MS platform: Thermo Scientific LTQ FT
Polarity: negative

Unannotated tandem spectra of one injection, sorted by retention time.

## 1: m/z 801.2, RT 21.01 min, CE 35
# Mass	RA
783.0	15
781.4	14
779.9	10
778.8	21
766.1	6
757.3	7
755.8	8
755.0	15
753.6	12
739.1	5
639.3	8
638.2	50
637.1	100
617.3	4
579.6	4
578.1	7
576.9	7
576.0	7
575.2	9
564.2	3
563.1	7
493.2	4
351.1	6

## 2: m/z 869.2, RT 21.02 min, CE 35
# Mass	RA
822.8	100
756.1	4
755.0	49

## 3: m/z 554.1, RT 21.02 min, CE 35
# Mass	RA
434.1	17
433.0	100
272.0	8
271.0	54

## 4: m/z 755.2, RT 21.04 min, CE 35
# Mass	RA
594.1	22
593.1	100

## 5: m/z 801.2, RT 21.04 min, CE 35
# Mass	RA
783.2	5
781.3	4
780.1	11
779.0	18
757.0	5
756.0	6
755.1	14
679.9	3
639.0	8
638.0	37
637.1	100
636.1	5
579.0	3
577.0	4
564.8	4
563.1	4
553.8	4
545.6	4

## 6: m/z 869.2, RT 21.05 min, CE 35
# Mass	RA
822.7	100
756.0	4
755.0	56
593.1	4

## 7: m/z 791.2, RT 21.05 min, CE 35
# Mass	RA
755.0	100

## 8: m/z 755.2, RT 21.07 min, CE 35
# Mass	RA
594.0	21
593.1	100

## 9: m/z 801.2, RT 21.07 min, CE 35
# Mass	RA
783.4	5
782.6	4
780.0	8
779.0	15
754.7	9
639.1	3
638.1	31
637.1	100
617.3	4
579.1	4
577.1	8
545.2	5

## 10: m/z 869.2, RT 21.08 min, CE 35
# Mass	RA
822.8	100
756.0	4
755.1	55
593.2	4

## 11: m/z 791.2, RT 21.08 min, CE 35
# Mass	RA
755.0	100

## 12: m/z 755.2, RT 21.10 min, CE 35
# Mass	RA
594.1	22
593.1	100

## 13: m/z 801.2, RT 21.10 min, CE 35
# Mass	RA
799.2	3
783.4	3
780.1	10
779.0	20
756.1	8
755.1	20
754.5	6
753.1	8
739.3	5
679.1	3
639.3	9
638.1	38
637.1	100
636.0	5
634.4	3
579.2	8
578.1	7
577.1	15
550.9	7
546.4	5
545.1	15
349.1	4
297.2	3
287.0	6

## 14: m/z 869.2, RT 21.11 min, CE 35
# Mass	RA
822.7	100
756.1	4
755.1	51

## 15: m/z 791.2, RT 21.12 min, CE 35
# Mass	RA
755.0	100

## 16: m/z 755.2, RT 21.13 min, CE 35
# Mass	RA
594.0	21
593.0	100

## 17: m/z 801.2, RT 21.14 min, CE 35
# Mass	RA
781.1	7
780.2	4
779.1	10
777.5	5
757.3	6
756.6	6
755.8	3
755.0	25
754.2	19
699.2	4
684.1	4
654.9	3
639.8	5
639.1	12
638.1	26
637.0	100
593.2	4
591.1	4
580.1	5
579.1	4
578.1	11
577.1	38
576.3	8
565.3	4
547.1	12
546.1	4
545.1	25
375.0	5
368.1	5
355.4	4
351.3	3

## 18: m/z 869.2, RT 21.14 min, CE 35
# Mass	RA
822.8	100
755.1	33

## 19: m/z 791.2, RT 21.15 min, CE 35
# Mass	RA
755.0	100

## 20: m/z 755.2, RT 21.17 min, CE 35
# Mass	RA
594.0	21
593.1	100

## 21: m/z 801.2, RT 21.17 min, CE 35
# Mass	RA
783.6	11
782.2	11
781.0	12
780.2	9
779.3	16
763.7	14
756.9	23
755.8	9
754.9	100
753.8	32
753.2	7
739.0	10
713.0	11
702.0	9
688.9	7
681.0	11
678.9	12
638.9	14
638.0	55
637.0	96
616.5	6
603.5	12
578.2	22
577.1	88
575.9	23
559.2	7
548.2	10
547.1	7
546.2	14
545.1	50
449.0	13
433.2	9
368.1	13
354.9	7
351.1	7
329.3	6

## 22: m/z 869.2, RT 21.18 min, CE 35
# Mass	RA
822.7	100
755.1	20

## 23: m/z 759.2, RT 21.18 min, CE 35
# Mass	RA
742.2	6
741.1	17
723.2	4
712.6	5
670.1	5
669.1	22
652.0	7
651.0	18
640.1	23
639.0	100
622.2	5
621.1	18
596.2	10
595.1	68
594.1	23
593.2	10
580.1	8
579.1	33
550.1	24
549.1	74
520.1	13
519.1	60

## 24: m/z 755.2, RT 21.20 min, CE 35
# Mass	RA
594.1	22
593.1	100

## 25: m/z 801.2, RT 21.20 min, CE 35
# Mass	RA
783.9	11
779.2	6
767.8	6
766.1	8
756.0	24
754.9	84
753.9	8
753.0	7
739.2	7
717.8	7
713.1	10
681.1	5
679.1	7
678.1	14
663.7	6
639.2	11
638.5	13
637.1	44
611.3	5
593.2	10
579.2	10
578.1	46
577.1	100
576.0	17
562.9	5
547.1	9
546.0	19
545.0	80
516.8	6
471.1	6
450.1	7
449.3	8
433.1	15
355.0	6
352.9	7
305.1	7

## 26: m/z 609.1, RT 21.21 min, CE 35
# Mass	RA
489.0	12
448.2	19
447.1	100
285.0	12

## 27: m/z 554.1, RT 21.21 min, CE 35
# Mass	RA
434.1	18
433.1	100

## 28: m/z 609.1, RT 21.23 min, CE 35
# Mass	RA
489.0	14
448.0	21
447.0	100
285.0	13

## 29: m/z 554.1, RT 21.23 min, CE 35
# Mass	RA
434.0	19
433.0	100

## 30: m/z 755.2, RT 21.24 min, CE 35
# Mass	RA
594.2	20
593.1	100

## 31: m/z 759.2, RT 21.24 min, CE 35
# Mass	RA
742.2	6
741.1	18
712.8	5
670.1	5
669.0	16
652.1	6
651.2	17
640.1	22
639.0	100
622.2	5
621.1	20
596.2	3
595.1	22
594.1	6
580.1	10
579.1	32
550.1	19
549.1	71
520.1	15
519.1	61

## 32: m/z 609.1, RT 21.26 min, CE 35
# Mass	RA
490.1	3
489.0	14
448.0	20
447.0	100
285.0	13

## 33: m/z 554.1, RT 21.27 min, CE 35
# Mass	RA
434.0	18
433.0	100

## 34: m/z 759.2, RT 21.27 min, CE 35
# Mass	RA
742.2	6
741.0	17
723.1	3
712.7	4
670.2	6
669.1	19
652.1	5
651.0	16
640.1	25
639.0	100
622.1	4
621.1	17
595.1	11
594.4	5
580.2	10
579.1	31
550.2	18
549.1	69
520.2	13
519.1	57

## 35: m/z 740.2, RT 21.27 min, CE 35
# Mass	RA
692.8	9
433.1	6
307.0	8
306.0	100
287.9	4
272.1	5
254.1	5

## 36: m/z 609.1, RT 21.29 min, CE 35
# Mass	RA
489.0	14
448.2	21
447.1	100
285.0	15

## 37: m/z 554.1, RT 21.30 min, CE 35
# Mass	RA
506.7	4
434.0	18
433.1	100

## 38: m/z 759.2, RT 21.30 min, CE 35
# Mass	RA
742.0	5
741.0	19
723.2	3
670.1	5
669.1	18
652.1	5
651.0	15
640.2	18
639.0	100
622.2	4
621.1	18
595.1	6
580.1	8
579.1	28
550.1	19
549.1	65
520.1	11
519.1	52

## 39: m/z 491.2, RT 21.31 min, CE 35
# Mass	RA
446.0	7
445.0	100

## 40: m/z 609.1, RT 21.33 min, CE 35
# Mass	RA
490.1	3
489.0	16
448.0	21
447.0	100
285.0	13
